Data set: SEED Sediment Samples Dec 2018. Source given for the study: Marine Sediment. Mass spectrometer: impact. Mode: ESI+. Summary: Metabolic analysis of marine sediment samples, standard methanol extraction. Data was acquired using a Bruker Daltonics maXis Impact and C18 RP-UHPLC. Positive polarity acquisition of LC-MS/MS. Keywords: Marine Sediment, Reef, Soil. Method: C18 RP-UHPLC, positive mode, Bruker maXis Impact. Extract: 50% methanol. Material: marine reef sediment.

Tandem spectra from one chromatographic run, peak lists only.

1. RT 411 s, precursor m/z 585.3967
trace (below 5%): 133.0858 177.1089 200.9535 228.2026. minor (5-20%): 227.2000. dominant (above 50% of base peak): 585.3958.

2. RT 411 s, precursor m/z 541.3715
trace (below 5%): 200.9506 227.2037. dominant (above 50% of base peak): 541.3708.

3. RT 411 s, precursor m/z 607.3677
trace (below 5%): 177.1118 200.9514 228.2038 307.2646 541.3245 541.8276 604.3563 605.3528. minor (5-20%): 227.2011. dominant (above 50% of base peak): 607.3676.

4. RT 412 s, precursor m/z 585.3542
trace (below 5%): 89.0599 228.2034 519.3138 519.8123. minor (5-20%): 227.2008. dominant (above 50% of base peak): 585.3542.

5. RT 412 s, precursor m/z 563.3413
trace (below 5%): 228.2049 497.3020. minor (5-20%): 227.2009. dominant (above 50% of base peak): 563.3405.

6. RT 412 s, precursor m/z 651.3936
minor (5-20%): 227.2055 307.2597 308.2617 519.3210 563.3550 585.8563 586.3650. major (20-50%): 585.3569. dominant (above 50% of base peak): 651.3926.

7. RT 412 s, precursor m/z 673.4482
trace (below 5%): 614.3265. minor (5-20%): 128.9538 200.9524 607.8708 671.3884. dominant (above 50% of base peak): 673.4485.

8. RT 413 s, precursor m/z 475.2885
trace (below 5%): 89.0601 133.0865 228.2043 472.2782 472.7808. major (20-50%): 227.2008. dominant (above 50% of base peak): 475.2878.

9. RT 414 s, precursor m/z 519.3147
trace (below 5%): 228.2045 453.2747 453.7775. minor (5-20%): 227.2006. dominant (above 50% of base peak): 519.3142.

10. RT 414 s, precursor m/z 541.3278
trace (below 5%): 133.0876 200.9539 207.0521 431.2602 439.2433 453.7823 461.7595 483.2691 538.2977. minor (5-20%): 227.2017 475.2856 475.7889. dominant (above 50% of base peak): 541.3270.

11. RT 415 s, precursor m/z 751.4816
trace (below 5%): 751.8485. dominant (above 50% of base peak): 751.4823.

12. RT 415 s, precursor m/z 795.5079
trace (below 5%): 795.8848. dominant (above 50% of base peak): 795.5082.
